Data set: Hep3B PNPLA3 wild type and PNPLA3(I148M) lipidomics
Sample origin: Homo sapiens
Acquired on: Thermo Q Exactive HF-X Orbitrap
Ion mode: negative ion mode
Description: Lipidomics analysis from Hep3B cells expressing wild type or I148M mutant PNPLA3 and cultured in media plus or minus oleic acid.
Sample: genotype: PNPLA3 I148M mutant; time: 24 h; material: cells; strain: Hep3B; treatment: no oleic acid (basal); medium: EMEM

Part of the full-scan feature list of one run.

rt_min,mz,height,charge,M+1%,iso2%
6.88,883.514,4.0e4,1,56,-
6.90,522.356,4.1e4,-,-,-
6.99,839.487,1.3e5,1,58,18
7.04,409.311,7.4e4,-,-,-
7.05,1043.050,3.8e4,-,-,-
7.08,737.580,1.1e5,-,-,-
7.08,816.607,8.6e4,-,-,-
7.08,760.586,5.6e4,-,-,-
7.08,862.594,4.3e4,-,-,-
7.09,841.628,1.4e5,1,51,18
7.09,758.588,4.9e4,-,-,-
7.11,815.487,1.2e5,1,58,18
7.11,520.910,1.1e5,1,11,-
7.11,368.961,9.4e4,-,-,-
7.11,829.592,4.2e4,-,-,-
7.11,243.160,3.4e4,-,-,-
7.12,742.632,1.8e5,1,50,15
7.12,839.618,1.8e5,1,74,-
7.12,736.585,1.3e5,-,-,-
7.12,310.931,9.2e4,-,-,-
7.12,446.905,9.0e4,-,-,-
7.12,514.893,8.3e4,-,-,-
7.12,264.934,8.1e4,-,-,-
7.12,300.975,6.5e4,-,-,-
7.12,309.280,6.1e4,-,-,-
7.12,773.642,4.9e4,1,67,-
7.12,857.572,4.5e4,-,-,-
7.12,214.401,4.5e4,-,-,-
7.12,588.897,4.2e4,-,-,-
7.14,283.264,2.0e5,1,22,-
7.14,378.918,1.2e5,-,-,-
7.14,316.948,1.1e5,-,-,-
7.14,383.189,8.3e4,1,27,-
7.14,452.922,7.0e4,-,-,-
7.14,473.282,6.8e4,-,-,-
7.14,399.184,6.0e4,-,-,-
7.14,304.914,5.9e4,-,-,-
7.14,481.332,5.7e4,-,-,-
7.14,582.880,5.6e4,-,-,-
7.14,214.405,5.1e4,-,-,-
7.14,738.583,5.0e4,-,-,-
7.14,407.169,4.3e4,-,-,-
7.14,329.270,3.4e4,-,-,-
7.15,743.595,6.6e4,1,52,-
7.15,362.941,4.1e4,-,-,-
7.15,508.876,4.0e4,-,-,-
7.15,274.977,3.5e4,-,-,-
7.25,789.471,5.9e4,1,39,-
7.28,593.406,8.2e4,1,42,-
7.32,661.439,8.0e4,1,41,-
7.35,296.893,3.4e4,-,-,-
7.37,691.504,4.8e4,-,-,-
7.39,765.471,3.1e5,1,44,11
7.42,840.541,4.2e4,-,-,-
7.42,326.972,3.8e4,-,-,-
7.43,348.954,7.1e4,-,-,-
7.43,871.184,4.8e4,-,-,-
7.46,294.950,8.9e4,-,-,-
7.46,430.069,6.8e4,-,-,-
7.46,218.877,5.0e4,-,-,-
7.46,286.027,4.8e4,-,-,-
7.46,229.144,3.8e4,-,-,-
7.48,735.582,2.8e5,-,-,-
7.48,841.628,2.5e5,1,50,-
7.48,212.910,2.1e5,-,-,-
7.48,839.619,2.1e5,1,73,-
7.48,293.176,1.6e5,-,-,-
7.48,715.613,1.2e5,1,46,-
7.48,299.919,1.1e5,-,-,-
7.48,1063.448,1.0e5,1,50,-
7.48,473.282,9.6e4,-,-,-
7.48,407.168,7.6e4,-,-,-
7.48,1199.423,7.3e4,-,-,-
7.48,821.661,6.4e4,-,-,-
7.48,1137.452,6.4e4,1,65,-
7.48,858.129,6.0e4,-,-,-
7.48,216.381,5.8e4,-,-,-
7.48,1131.433,5.3e4,-,-,-
7.48,265.148,5.2e4,-,-,-
7.48,1732.011,4.8e4,1,147,-
7.48,242.994,4.5e4,-,-,-
7.48,228.994,4.2e4,-,-,-
7.48,230.986,3.9e4,-,-,-
7.48,216.505,3.4e4,-,-,-
7.49,232.986,2.1e5,-,-,-
7.49,1001.478,2.0e5,1,63,18
7.49,214.403,1.5e5,-,-,-
7.49,1069.464,1.4e5,1,51,-
7.49,995.460,1.3e5,1,42,-
7.49,830.593,9.2e4,-,-,-
7.49,397.368,6.8e4,-,-,-
7.49,791.613,6.5e4,-,-,-
7.49,243.160,4.8e4,-,-,-
7.49,216.375,4.6e4,-,-,-
7.49,758.588,4.3e4,-,-,-
7.49,401.083,3.9e4,-,-,-
7.49,301.100,3.6e4,-,-,-
7.49,202.928,3.6e4,-,-,-
7.49,790.631,3.5e4,-,-,-
7.51,865.405,8.6e4,-,-,-
7.51,773.642,7.0e4,-,-,-
7.51,215.128,4.6e4,-,-,-
7.54,816.540,3.9e4,-,-,-
7.55,650.440,6.6e4,-,-,-
7.58,562.388,2.8e5,1,31,-
7.58,506.361,4.4e4,-,-,-
7.60,717.519,1.1e5,1,41,-
7.64,694.467,7.4e4,1,37,-
7.66,858.549,5.4e4,-,-,-
7.67,804.576,6.0e4,1,62,-
7.72,624.425,6.5e4,1,41,-
7.77,664.435,3.8e4,-,-,-
7.91,514.893,4.9e4,-,-,-
7.91,885.490,3.4e4,1,64,-
7.92,843.518,2.8e5,1,63,19
8.05,779.486,4.4e4,-,-,-
8.06,776.500,9.2e4,1,45,-
8.08,879.503,5.2e4,1,53,-
8.13,705.519,8.4e4,1,38,-
8.14,903.558,4.1e4,-,-,-
8.16,901.546,6.6e4,1,57,-
8.19,1243.716,4.9e4,1,81,41
8.19,767.488,4.3e4,1,52,-
8.22,829.488,1.3e5,1,47,-
8.25,866.556,5.1e4,-,-,-
8.26,842.555,1.8e5,1,47,-
8.28,766.525,6.8e4,1,51,-
8.28,935.505,4.6e4,1,51,-
8.28,226.965,3.6e4,-,-,-
8.31,868.570,6.5e4,1,45,-
8.31,229.905,4.1e4,-,-,-
8.31,214.401,3.8e4,-,-,-
8.34,754.503,5.5e4,1,47,-
8.34,778.503,3.5e4,-,-,-
8.36,735.530,5.4e4,1,35,-
8.39,896.545,9.2e4,1,55,19
8.39,690.451,5.9e4,-,-,-
8.39,844.567,4.8e4,-,-,-
8.40,763.561,9.4e4,1,45,-
8.40,1082.649,6.0e4,1,67,-
8.40,721.486,4.3e4,-,-,-
8.40,691.455,4.2e4,1,34,-
8.42,708.484,5.6e4,1,38,-
8.43,228.905,2.9e5,-,-,-
8.43,1269.732,1.6e5,1,73,28
8.49,780.518,6.8e4,1,41,-
8.49,804.519,3.4e4,-,-,-
8.51,520.377,2.6e5,1,25,-
8.51,731.535,7.9e4,1,43,-
8.51,832.520,3.5e4,-,-,-
8.52,769.505,1.2e5,-,-,-
8.54,1040.638,2.3e5,1,53,19
8.54,864.501,5.0e4,1,84,-
8.54,492.382,3.8e4,-,-,-
8.55,920.596,6.6e4,1,56,-
8.55,355.322,5.2e4,-,-,-
8.55,452.923,5.0e4,-,-,-
8.55,582.880,4.1e4,-,-,-
8.55,244.900,3.5e4,-,-,-
8.58,717.472,7.6e4,1,51,-
8.58,799.523,4.8e4,-,-,-
8.60,348.954,5.8e4,-,-,-
8.61,761.545,2.4e5,1,41,-
8.64,550.387,8.7e4,1,30,-
8.66,691.555,5.6e4,-,-,-
8.66,210.969,5.4e4,-,-,-
8.66,212.964,5.3e4,-,-,-
8.67,1370.775,5.6e4,1,74,-
8.67,383.353,3.5e4,-,-,-
8.69,693.471,8.1e4,1,66,-
8.69,873.547,6.3e4,-,-,-
8.69,522.393,5.4e4,-,-,-
8.70,869.534,3.1e5,1,59,22
8.70,329.032,1.8e5,-,-,-
8.70,901.544,1.2e5,1,44,-
8.70,214.400,7.6e4,-,-,-
8.70,530.310,4.6e4,-,-,-
8.70,762.510,4.4e4,-,-,-
8.70,288.140,3.5e4,-,-,-
8.72,718.574,1.6e5,1,46,-
8.72,250.964,5.2e4,-,-,-
8.72,891.519,4.4e4,-,-,-
8.73,265.148,3.6e4,-,-,-
8.73,455.153,3.5e4,-,-,-
8.75,872.544,1.5e5,-,-,-
8.75,929.478,1.1e5,1,42,-
8.75,840.621,8.0e4,-,-,-
8.75,845.533,4.7e4,1,79,-
8.76,666.451,1.9e5,1,49,-
8.76,861.490,1.8e5,1,72,-
8.76,224.880,6.3e4,-,-,-
8.76,802.464,5.8e4,-,-,-
8.76,716.615,5.2e4,-,-,-
8.76,498.153,3.8e4,-,-,-
8.78,831.510,8.0e4,-,-,-
8.78,236.930,7.0e4,-,-,-
8.78,703.590,6.4e4,-,-,-
8.78,430.069,5.7e4,-,-,-
8.78,297.059,5.5e4,-,-,-
8.78,286.027,3.8e4,-,-,-
